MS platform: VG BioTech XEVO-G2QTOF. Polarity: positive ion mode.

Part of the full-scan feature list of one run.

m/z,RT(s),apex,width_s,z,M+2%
835.253,270,4.1e2,1,-,-
618.245,270,5.6e2,1,-,-
677.243,271,7.8e2,1,-,-
594.321,271,6.3e2,1,-,-
836.284,271,5.2e2,1,-,-
660.253,271,8.2e2,1,-,-
664.206,271,6.2e2,3,-,-
626.161,271,5.4e2,1,-,-
545.203,271,8.6e2,3,-,-
672.227,271,6.1e2,1,-,-
607.152,271,6.2e2,1,1,26
606.272,271,4.8e2,1,-,-
661.245,271,4.6e2,3,-,-
450.116,271,1.0e3,1,-,-
353.194,271,4.6e2,1,-,-
835.265,271,6.0e2,1,1,-
638.241,272,7.8e2,1,-,-
121.101,272,5.1e2,2,-,-
147.115,272,4.2e2,2,-,-
643.170,272,1.2e3,3,-,-
777.262,272,1.2e3,1,-,-
660.248,272,9.8e2,2,-,-
677.240,272,6.9e2,1,-,-
164.037,272,6.0e2,3,-,-
1020.385,272,4.9e2,1,-,-
647.273,272,4.4e2,1,-,-
632.205,272,1.1e3,1,-,-
417.266,272,6.2e2,3,1,-
1006.440,272,4.4e2,1,-,-
741.402,272,1.1e3,2,-,-
632.196,272,9.5e2,1,1,-
626.161,272,7.6e2,2,1,-
606.253,272,6.8e2,1,-,-
546.207,272,4.1e2,1,-,-
393.188,272,6.0e2,2,-,-
424.117,272,5.0e2,2,-,-
1021.392,272,4.2e2,1,-,-
491.170,272,8.0e2,2,-,-
595.301,272,7.8e2,0,-,-
411.161,272,5.2e2,2,-,-
692.232,272,5.1e2,1,-,-
674.218,272,4.5e2,1,-,-
372.208,272,6.3e2,1,-,-
1290.368,272,4.9e2,1,1,-
353.190,272,4.5e2,1,-,-
210.156,272,1.3e3,2,-,-
1060.418,272,1.0e3,2,1,-
1337.406,272,6.5e2,1,-,-
193.152,272,6.1e2,3,-,-
576.273,272,5.8e2,1,-,-
964.499,272,5.3e2,1,-,-
163.037,272,5.2e2,2,-,-
1290.386,272,4.8e2,1,-,-
778.254,273,1.2e3,2,-,-
135.080,273,1.0e3,2,-,-
1337.433,273,9.1e2,2,-,-
595.312,273,8.3e2,1,-,-
607.144,273,6.1e2,1,-,-
646.271,273,9.4e2,1,-,-
410.164,273,9.2e2,2,-,-
692.225,273,7.9e2,3,-,-
651.215,273,1.3e3,3,-,-
211.167,273,9.6e2,1,-,-
638.249,273,7.0e2,2,-,-
1020.380,273,6.1e2,1,-,-
741.423,273,4.2e2,1,-,-
779.260,273,5.3e2,1,-,-
193.149,273,5.0e2,1,-,-
163.148,273,6.7e2,3,1,-
510.186,273,5.9e2,3,1,-
679.231,273,5.2e2,1,-,-
340.192,273,4.3e2,2,-,-
1338.417,273,5.7e2,1,-,-
779.252,273,6.6e2,1,-,-
629.152,273,1.2e3,3,-,-
527.198,273,9.7e2,1,-,-
606.240,273,4.3e2,1,-,-
607.265,273,5.5e2,1,1,-
1021.433,274,4.4e2,1,-,-
528.197,274,4.2e2,3,-,-
777.271,274,1.0e3,1,-,-
163.040,274,5.1e2,4,-,-
1019.432,274,5.2e2,1,-,-
594.298,274,7.6e2,1,-,-
660.245,274,6.3e2,2,-,-
778.265,274,6.0e2,1,-,-
545.192,275,5.0e2,1,-,-
158.961,275,9.0e2,10,-,-
287.054,275,7.0e2,1,-,-
691.215,275,6.2e2,1,-,-
672.198,275,6.1e2,1,-,-
158.002,275,5.3e2,3,-,-
110.019,275,5.2e2,1,-,-
834.275,275,1.3e3,3,-,-
651.227,276,1.2e3,2,-,-
677.246,276,5.2e2,2,-,-
606.266,276,6.9e2,1,-,-
536.117,276,4.6e2,1,-,-
527.197,276,5.5e2,1,-,-
652.230,276,4.4e2,1,-,-
745.225,276,4.4e2,1,-,-
111.018,276,5.3e2,1,-,-
834.295,277,5.5e2,2,-,-
563.195,277,5.1e2,2,-,-
527.180,277,4.0e2,2,-,-
706.246,277,6.5e2,1,-,-
835.275,277,5.6e2,2,1,-
163.037,277,5.9e2,4,-,-
651.235,277,6.3e2,1,-,-
664.197,277,5.7e2,1,1,-
133.098,277,4.2e2,1,-,-
706.230,278,7.0e2,2,-,-
611.140,278,4.9e2,2,-,-
169.976,278,4.5e2,1,-,-
664.209,278,5.0e2,1,-,-
706.241,278,4.9e2,1,-,-
620.253,278,6.6e2,2,1,-
527.196,278,5.2e2,1,-,-
209.153,278,4.6e2,0,-,-
111.020,278,5.6e2,2,-,-
588.265,278,9.4e2,2,-,-
665.384,278,6.4e2,2,-,-
662.265,278,5.4e2,1,-,-
678.247,278,7.4e2,2,1,-
251.134,278,5.4e2,1,-,-
167.143,278,4.8e2,2,-,-
565.117,278,4.2e2,1,-,-
119.085,279,8.6e2,2,-,-
423.104,279,6.1e2,2,-,-
636.254,279,4.4e2,1,-,-
705.247,279,6.9e2,2,-,-
185.154,279,5.5e2,2,-,-
233.115,279,4.6e2,3,-,-
777.256,279,1.2e3,3,-,-
629.151,279,8.9e2,2,-,-
651.221,279,7.9e2,1,1,-
158.003,279,6.6e2,2,-,-
423.111,279,5.1e2,2,-,-
565.126,279,4.3e2,1,-,-
209.155,279,7.7e2,1,-,-
644.253,279,1.2e3,4,-,-
605.256,279,1.1e3,1,-,-
209.152,279,5.2e2,1,-,-
509.184,279,8.0e2,1,-,-
588.269,279,5.3e2,2,-,-
1062.402,279,4.6e2,1,1,-
465.187,280,1.2e3,3,-,-
629.143,280,5.4e2,1,-,-
645.257,280,4.2e2,3,-,-
618.235,280,4.2e2,2,-,-
433.114,280,4.3e2,1,-,-
1016.352,280,5.5e2,1,1,32
588.260,280,6.2e2,1,1,-
636.231,280,6.5e2,4,-,-
209.155,280,6.0e2,1,-,-
778.258,280,4.4e2,1,-,-
620.267,280,4.4e2,4,-,-
590.282,280,5.9e2,2,-,-
651.216,281,1.1e3,2,1,-
635.223,281,1.3e3,2,-,-
606.271,281,6.4e2,2,-,-
644.163,281,8.1e2,1,-,-
463.121,281,7.5e2,4,1,-
661.248,281,6.5e2,2,-,-
605.251,281,5.8e2,2,-,-
539.345,282,1.1e3,1,-,-
1205.373,282,9.3e2,2,-,-
674.221,283,5.9e2,2,-,-
175.148,283,5.7e2,4,-,-
646.269,283,8.9e2,2,-,-
563.217,283,6.1e2,2,-,-
692.234,283,5.4e2,2,-,-
616.166,283,7.9e2,3,-,-
450.105,283,7.6e2,1,-,-
646.257,283,6.7e2,1,-,-
377.292,283,6.4e2,3,-,-
650.239,283,5.6e2,1,1,28
626.151,283,4.1e2,1,-,-
528.204,283,7.9e2,1,-,-
417.153,283,7.1e2,2,-,-
1206.377,283,7.0e2,3,-,-
626.163,283,5.2e2,2,-,-
630.282,283,4.7e2,2,-,-
450.114,283,6.8e2,1,-,-
528.188,283,5.8e2,3,-,-
664.222,283,8.5e2,1,-,-
528.197,283,7.1e2,2,-,-
664.287,283,6.4e2,2,-,-
630.270,283,5.0e2,2,-,-
427.232,283,5.6e2,2,-,-
627.184,283,4.7e2,2,-,-
637.249,284,5.8e2,3,-,-
546.203,284,7.8e2,3,-,-
664.210,284,1.1e3,2,-,-
664.277,284,6.1e2,1,1,-
648.294,284,5.4e2,1,-,-
646.286,284,5.1e2,1,-,-
663.261,284,4.9e2,1,-,-
627.175,284,4.4e2,3,-,-
421.180,284,4.2e2,1,-,-
